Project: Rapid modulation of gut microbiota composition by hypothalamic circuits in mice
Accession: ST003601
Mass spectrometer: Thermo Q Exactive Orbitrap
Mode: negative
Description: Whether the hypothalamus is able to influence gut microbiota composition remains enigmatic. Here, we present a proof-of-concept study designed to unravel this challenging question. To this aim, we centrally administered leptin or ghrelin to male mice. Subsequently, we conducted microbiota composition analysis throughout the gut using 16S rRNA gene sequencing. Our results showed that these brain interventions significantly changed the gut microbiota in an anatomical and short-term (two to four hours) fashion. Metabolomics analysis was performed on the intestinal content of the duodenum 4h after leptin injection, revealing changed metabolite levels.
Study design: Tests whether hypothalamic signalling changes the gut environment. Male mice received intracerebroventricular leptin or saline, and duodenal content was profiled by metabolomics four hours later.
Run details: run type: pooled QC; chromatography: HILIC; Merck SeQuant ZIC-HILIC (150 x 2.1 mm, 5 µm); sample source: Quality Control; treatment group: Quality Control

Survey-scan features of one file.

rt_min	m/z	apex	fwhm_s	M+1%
5.04	151.0160	3.5e4	55	-
5.04	244.9856	3.3e4	118	-
5.04	453.2861	2.7e4	39	-
5.04	115.0413	2.6e4	59	-
5.04	183.0107	2.3e4	42	-
5.09	187.0037	2.4e5	16	-
5.09	357.0553	2.0e5	13	-
5.09	151.0330	1.7e5	13	-
5.09	371.0059	1.1e5	13	-
5.09	189.0005	7.6e4	13	-
5.09	110.0260	6.9e4	36	-
5.09	91.0118	6.1e4	30	-
5.09	278.9690	5.8e4	13	-
5.09	151.0177	5.1e4	16	-
5.09	362.1029	4.8e4	16	-
5.09	126.9304	4.0e4	176	-
5.09	133.9966	3.4e4	117	-
5.09	148.0250	3.2e4	33	-
5.09	172.0988	2.9e4	33	-
5.09	467.3015	2.3e4	23	-
5.15	152.0243	6.2e5	16	-
5.15	303.0595	4.6e5	13	-
5.15	197.0322	1.0e5	13	-
5.15	239.9974	6.2e4	26	-
5.15	158.0469	5.9e4	16	-
5.20	582.2729	3.5e4	33	-
5.26	208.0774	3.5e4	30	-
5.31	91.9907	1.2e5	13	-
5.31	236.0528	5.8e4	13	-
5.31	155.0474	4.3e4	59	-
5.37	168.9822	2.2e5	20	-
5.37	706.3136	9.4e4	36	-
5.37	163.0623	9.3e4	13	-
5.42	103.0410	3.1e4	16	-
5.47	514.3167	5.2e5	33	40
5.47	514.3362	2.0e5	29	30
5.47	145.0153	1.9e5	16	-
5.47	391.1551	3.5e4	23	-
5.47	666.1632	3.2e4	232	-
5.47	79.9545	2.1e4	39	-
5.53	514.3476	1.1e5	23	-
5.53	271.1277	5.9e4	26	-
5.58	128.5745	3.0e5	29	-
5.58	128.8252	8.0e4	23	-
5.58	514.5941	6.9e4	23	-
5.58	71.7951	3.3e4	26	-
5.58	79.9564	2.6e4	42	-
5.64	357.0799	3.5e5	16	-
5.64	514.2333	1.7e5	26	-
5.69	152.9875	3.8e5	10	-
5.69	80.9655	3.2e5	13	-
5.69	556.3327	1.1e5	13	-
5.69	547.2944	3.4e4	20	-
5.69	79.9551	3.0e4	62	-
5.74	188.0362	8.9e4	20	-
5.74	704.2980	4.4e4	20	-
5.74	110.0261	3.2e4	29	-
5.80	473.1457	5.5e5	13	-
5.80	408.0908	4.8e5	13	-
5.80	189.0048	2.5e5	16	-
5.80	166.0156	1.1e5	36	-
5.80	112.9827	4.9e4	49	-
5.80	137.0004	4.8e4	26	-
5.80	91.0211	2.6e4	65	-
5.80	158.0581	2.3e4	36	-
5.80	159.0787	2.1e4	20	-
5.85	286.0027	4.1e5	13	-
5.85	515.2686	3.8e5	16	-
5.85	91.0273	1.8e5	49	-
5.85	128.0705	1.5e5	20	-
5.85	271.9028	3.4e4	13	-
5.85	249.0552	2.9e4	16	-
5.85	164.0726	2.6e4	23	-
5.96	182.9981	2.6e5	36	-
5.96	158.0106	4.8e4	36	-
5.96	229.0131	4.0e4	23	-
5.96	142.9251	3.9e4	202	-
5.96	453.2860	3.8e4	39	-
5.96	162.0320	3.7e4	29	-
5.96	151.0161	1.7e4	20	-
6.02	147.0311	6.1e5	16	-
6.02	187.8617	3.5e5	16	-
6.02	136.8644	3.1e5	59	-
6.02	164.8372	2.5e5	20	-
6.02	189.8588	2.0e5	16	-
6.02	119.0362	1.3e5	16	-
6.02	195.8116	1.3e5	23	-
6.02	126.0210	8.1e4	29	-
6.02	164.0478	7.2e4	20	-
6.02	158.8479	6.6e4	26	-
6.02	257.8194	6.3e4	23	-
6.02	177.0415	5.6e4	26	-
6.02	248.9222	5.5e4	23	-
6.02	138.8614	5.4e4	55	-
6.02	139.0161	5.3e4	20	-
6.02	136.0164	4.9e4	23	-
6.02	85.0300	4.8e4	59	-
6.02	163.0623	4.5e4	36	-
6.02	128.9609	4.2e4	23	-
6.02	136.8929	3.9e4	26	-
6.02	141.0319	3.4e4	46	-
6.02	138.9719	3.0e4	26	-
6.02	671.4653	2.9e4	29	-
6.02	122.0260	2.7e4	33	-
6.02	140.0003	2.4e4	26	-
6.02	134.0505	2.4e4	39	-
6.02	165.9071	2.3e4	23	-
6.07	175.0258	5.5e5	20	11
6.07	115.0050	4.8e5	20	-
6.07	169.0517	4.3e5	16	8
6.07	231.9319	3.0e5	52	-
6.07	245.9842	2.6e5	16	-
6.07	71.0139	2.5e5	20	-
6.07	83.0256	2.4e5	23	-
6.07	99.0097	2.3e5	20	-
6.07	528.2628	2.0e5	16	31
6.07	236.0053	2.0e5	20	-
6.07	228.9851	1.8e5	46	-
6.07	211.0022	1.6e5	23	-
6.07	197.8087	1.5e5	23	-
6.07	229.0833	1.3e5	13	-
6.07	498.2891	1.2e5	29	27
6.07	130.9312	1.2e5	33	-
6.07	91.9908	1.2e5	20	-
6.07	111.0102	1.1e5	20	-
6.07	238.0208	1.1e5	16	-
6.07	103.0048	9.9e4	23	-
6.07	183.0052	9.7e4	75	-
6.07	291.0657	9.5e4	13	-
6.07	72.9932	9.3e4	23	-
6.07	208.9863	8.3e4	23	-
6.07	168.0160	8.1e4	13	-
6.07	100.0049	7.8e4	26	-
6.07	318.9631	7.7e4	13	-
6.07	124.0165	7.7e4	26	-
6.07	255.8219	7.2e4	20	-
6.07	118.9054	6.5e4	20	-
6.07	156.0063	6.5e4	20	-
6.07	69.0094	6.0e4	20	-
6.07	212.9996	6.0e4	29	-
6.07	153.0317	5.4e4	20	-
6.07	82.9465	5.0e4	42	-
6.07	155.8753	4.6e4	33	-
6.07	174.0135	4.1e4	20	-
6.07	232.9321	3.9e4	49	-
6.07	85.0047	3.8e4	16	-
6.07	94.0122	3.7e4	78	-
6.07	157.8732	3.5e4	26	-
6.07	313.0988	3.5e4	23	-
6.07	63.9925	3.4e4	36	-
6.07	125.0006	3.1e4	13	-
6.07	265.1475	3.0e4	26	-
6.07	228.8996	3.0e4	36	-
6.07	134.0373	2.9e4	52	-
6.07	255.0105	2.8e4	23	-
6.13	90.9808	2.1e5	26	-
6.13	241.0414	1.9e5	10	-
6.13	149.0467	1.8e5	20	-
6.13	133.0102	1.4e5	13	-
6.13	191.0205	8.1e4	20	-
6.13	170.9437	7.3e4	13	-
6.13	337.0389	5.4e4	26	-
6.13	699.4991	3.6e4	33	-
6.13	110.9771	3.6e4	13	-
6.13	115.0413	3.5e4	13	-
6.13	450.2862	2.9e4	13	-
6.13	61.9889	2.9e4	39	-
6.13	496.2719	2.8e4	26	-
6.13	101.0255	2.8e4	39	-
6.13	128.0116	2.6e4	26	-
6.13	143.0362	2.3e4	16	-
6.13	115.0162	2.3e4	20	-
6.18	718.3610	2.7e5	13	-
6.18	173.0576	2.7e5	16	-
6.18	555.2739	2.2e5	13	-
6.18	103.0410	3.7e4	23	-
6.18	122.9771	3.4e4	19	-
6.18	582.2724	3.2e4	16	-
6.18	84.9437	2.9e4	56	-
6.18	155.0473	2.5e4	29	-
6.18	271.2277	2.2e4	39	-
6.24	199.0385	4.0e5	13	-
6.24	417.1196	3.3e5	13	-
6.24	226.0575	2.1e5	13	-
6.24	762.3884	1.6e5	13	-
6.24	193.0363	3.4e4	82	-
6.29	706.3131	2.0e5	23	42
6.29	91.0284	1.4e5	23	-
6.29	759.2910	1.2e5	10	-
6.29	513.9750	4.8e4	16	-
6.34	514.3244	5.4e5	23	-
6.34	514.3166	5.1e5	23	-
6.34	128.5744	3.0e5	23	-
6.34	514.3360	2.3e5	19	-
6.34	507.2731	1.1e5	16	-
6.34	128.8251	7.2e4	23	-
6.34	98.9077	3.9e4	72	-
6.34	160.0626	2.8e4	52	-
6.40	528.2989	2.2e5	13	-
6.40	229.0098	7.3e4	56	-
6.40	183.0573	4.6e4	46	-
6.40	113.0257	3.9e4	65	-
6.40	143.0724	3.2e4	39	-
6.45	774.5469	4.5e5	13	47
6.45	483.2728	3.8e5	13	-
6.45	216.0993	1.9e5	13	-
6.45	140.9874	8.8e4	46	-
6.45	778.5776	8.2e4	13	-
6.45	388.9693	4.3e4	36	-
6.45	375.2757	3.1e4	62	-
6.45	153.0317	3.1e4	13	-
6.45	129.0319	2.6e4	49	-
6.51	746.5141	6.0e5	13	54
6.51	722.5149	4.4e5	13	-
6.51	885.5519	4.0e5	13	46
6.51	161.0102	3.7e5	10	-
6.51	750.5480	3.3e5	13	-
6.51	179.0029	2.4e5	13	-
6.51	748.5306	1.6e5	13	41
6.51	164.0477	5.3e4	13	-
6.51	194.0830	2.9e4	46	-
6.51	162.0320	2.4e4	13	-
6.56	790.5419	4.4e5	13	-
6.56	508.2217	2.9e5	13	-
6.56	764.5264	2.7e5	13	51
6.56	857.5217	2.5e5	13	49
6.62	738.5093	4.7e5	10	44
6.62	762.5112	2.9e5	10	49
6.62	90.9809	1.8e5	62	-
6.62	163.9094	4.6e4	30	-
6.62	190.9294	3.4e4	17	-
6.62	467.3019	3.3e4	17	-
6.62	172.0988	2.7e4	39	-
6.67	139.0082	2.6e5	10	-
6.67	80.9656	2.2e5	13	-
6.67	181.0377	4.1e4	13	-
6.73	740.5237	2.9e5	16	49
6.73	71.7951	2.9e4	16	-
6.78	714.5093	5.2e5	16	37
6.78	515.3195	3.5e5	13	-
6.78	833.5195	2.0e5	20	48
6.78	128.8252	1.8e5	13	-
6.78	271.1274	9.9e4	20	-
6.78	144.0314	2.9e4	56	-
6.78	164.0726	2.7e4	33	-
6.84	514.3364	3.9e5	13	-
6.84	514.5951	1.2e5	16	-
6.84	513.9657	8.8e4	16	-
6.84	496.2715	6.5e4	16	-
6.89	91.9905	1.3e5	16	-
6.89	156.0676	3.3e4	98	-
6.94	706.3142	3.6e5	19	-
6.94	218.0497	3.4e5	13	-
6.94	194.9977	1.3e5	10	-
6.94	177.0416	1.1e5	26	-
6.94	410.0762	7.6e4	13	-
7.00	136.8644	3.4e5	16	-
7.00	135.9722	3.2e5	71	-
7.00	91.0276	2.4e5	29	-
7.00	248.0799	1.6e5	19	-
7.00	861.5537	1.5e5	36	42
7.00	133.0102	1.2e5	19	-
7.00	138.0209	8.3e4	68	-
7.00	164.0477	7.2e4	49	-
7.00	144.9930	6.6e4	42	-
7.00	885.5540	6.2e4	16	-
7.00	136.0528	6.1e4	49	-
7.00	153.0317	5.5e4	75	-
7.00	437.2673	4.8e4	39	-
7.00	433.2362	3.9e4	32	-
7.00	676.2565	3.6e4	13	-
7.05	528.2627	5.3e5	13	-
7.05	228.0098	4.3e5	13	-
7.05	297.0463	3.7e5	16	-
7.05	377.0701	3.5e5	13	-
7.05	169.0517	3.3e5	55	-
7.05	61.9861	2.3e5	13	-
7.05	276.0359	1.9e5	19	-
7.05	147.0310	1.8e5	52	-
7.05	73.0296	1.3e5	19	-
7.05	279.0358	9.3e4	16	-
7.05	295.0308	6.9e4	16	-
7.05	84.9437	4.4e4	42	-
7.05	229.0874	4.1e4	45	-
7.05	181.0377	3.7e4	19	-
7.11	383.0468	6.2e5	16	-
7.11	68.9954	5.9e5	16	-
7.11	71.0139	5.2e5	49	-
7.11	347.0258	4.0e5	16	-
7.11	182.9828	3.4e5	45	-
7.11	257.0779	3.1e5	10	-
7.11	66.0097	2.7e5	75	-
7.11	83.0255	2.5e5	49	-
7.11	83.0143	2.3e5	19	-
7.11	263.0405	2.0e5	19	-
7.11	277.1555	2.0e5	13	-
7.11	337.0413	1.7e5	23	-
7.11	292.0309	1.7e5	19	-
7.11	352.9243	1.5e5	19	-
7.11	354.9213	1.4e5	19	-
7.11	63.5051	1.3e5	16	-
7.11	322.9571	1.1e5	23	-
7.11	255.0124	1.1e5	16	-
7.11	250.0027	9.9e4	16	-
7.11	127.0050	8.1e4	13	-
7.11	164.8371	6.6e4	13	-
7.11	182.9755	6.5e4	32	-
7.11	92.0106	4.6e4	16	-
7.11	191.9949	4.5e4	36	-
7.11	88.9886	3.9e4	16	-
7.11	112.0166	3.2e4	29	-
7.16	82.9723	2.7e5	23	-
7.16	245.9842	2.6e5	19	-
7.16	160.8431	2.1e5	13	-
7.16	162.8402	2.0e5	16	-
7.16	254.0266	1.8e5	16	-
7.16	187.8617	1.7e5	16	-
7.16	227.0063	1.3e5	16	-
7.16	189.8587	1.1e5	13	-
7.16	723.4803	1.1e5	19	116
7.16	152.9875	9.4e4	29	-
7.16	126.0210	8.5e4	68	-
7.16	73.9708	5.4e4	68	-
7.16	194.1043	4.5e4	121	-
7.16	90.9865	4.2e4	19	-
7.16	134.8960	3.7e4	36	-
7.16	173.0474	3.6e4	32	-
7.16	450.2859	3.0e4	26	-
7.16	155.0475	2.7e4	23	-
7.21	176.8183	4.4e5	13	-
7.21	243.1714	4.2e5	13	-
7.21	180.8139	3.3e5	13	-
7.21	124.9256	2.8e5	13	-
7.21	126.9237	2.8e5	13	-
7.21	254.9333	1.7e5	13	-
7.21	90.9976	1.1e5	26	-
7.21	124.0165	8.2e4	68	-
7.21	117.0571	3.8e4	114	-
7.21	136.0358	3.7e4	42	-
7.27	288.6193	5.1e5	13	-
7.27	834.5302	3.4e5	13	46
7.27	199.9974	2.9e5	16	-
7.27	91.0281	2.3e5	23	-
7.27	80.9639	1.3e5	32	-
7.27	139.0047	1.2e5	71	-
7.27	221.8936	9.7e4	13	-
7.27	281.0158	8.8e4	19	-
7.27	79.9571	7.1e4	13	-
7.27	156.0062	6.3e4	39	-
7.27	115.0413	3.3e4	16	-
7.32	273.0283	5.5e5	13	-
7.32	810.5305	4.4e5	13	-
7.32	187.0386	3.2e5	10	-
7.32	236.9715	1.9e5	16	-
7.32	214.0576	1.6e5	10	-
7.32	313.0234	1.5e5	19	-
7.32	360.0971	1.3e5	16	-
7.32	812.5427	1.0e5	16	-
7.32	254.9818	7.4e4	19	-
7.32	116.9085	7.0e4	45	-
7.32	349.0445	6.7e4	23	-
7.32	114.0209	5.9e4	68	-
7.32	467.3016	5.1e4	39	-
7.32	137.0005	4.3e4	45	-
7.32	311.1686	3.1e4	49	-
7.38	118.9054	7.7e4	52	-
7.38	140.0366	4.9e4	49	-
7.38	137.0288	4.6e4	62	-
7.38	133.0224	4.5e4	29	-
7.38	162.8952	3.7e4	16	-
7.38	90.9879	3.6e4	32	-
7.38	120.9025	2.7e4	23	-
7.38	143.0724	2.4e4	16	-
7.38	159.0787	2.2e4	26	-
7.43	328.2243	1.1e5	16	-
7.43	69.0095	5.4e4	65	-
7.43	185.0575	4.7e4	65	-
7.43	182.0468	3.6e4	20	-
7.48	283.0782	5.7e5	13	-
7.48	266.0879	3.2e5	13	-
7.48	503.1775	3.0e5	13	-
7.48	256.0594	2.9e5	16	-
7.48	359.0656	2.9e5	10	-
7.48	90.9806	2.6e5	13	-
7.48	338.9723	1.1e5	45	-
7.48	109.0420	6.8e4	75	-
7.48	82.9466	6.2e4	26	-
7.48	194.0831	4.7e4	45	-
7.48	136.0164	4.6e4	45	-
7.48	170.0550	4.4e4	26	-
7.48	158.0581	3.6e4	29	-
7.48	228.9015	3.5e4	13	-
7.48	666.1637	3.3e4	20	-
7.48	187.1094	3.3e4	26	-
7.48	327.2333	2.5e4	23	-
7.54	82.9723	2.9e5	45	-
7.54	130.9313	1.2e5	39	-
7.54	207.9948	1.2e5	13	-
7.54	154.9998	8.5e4	55	-
7.54	138.0321	7.5e4	42	-
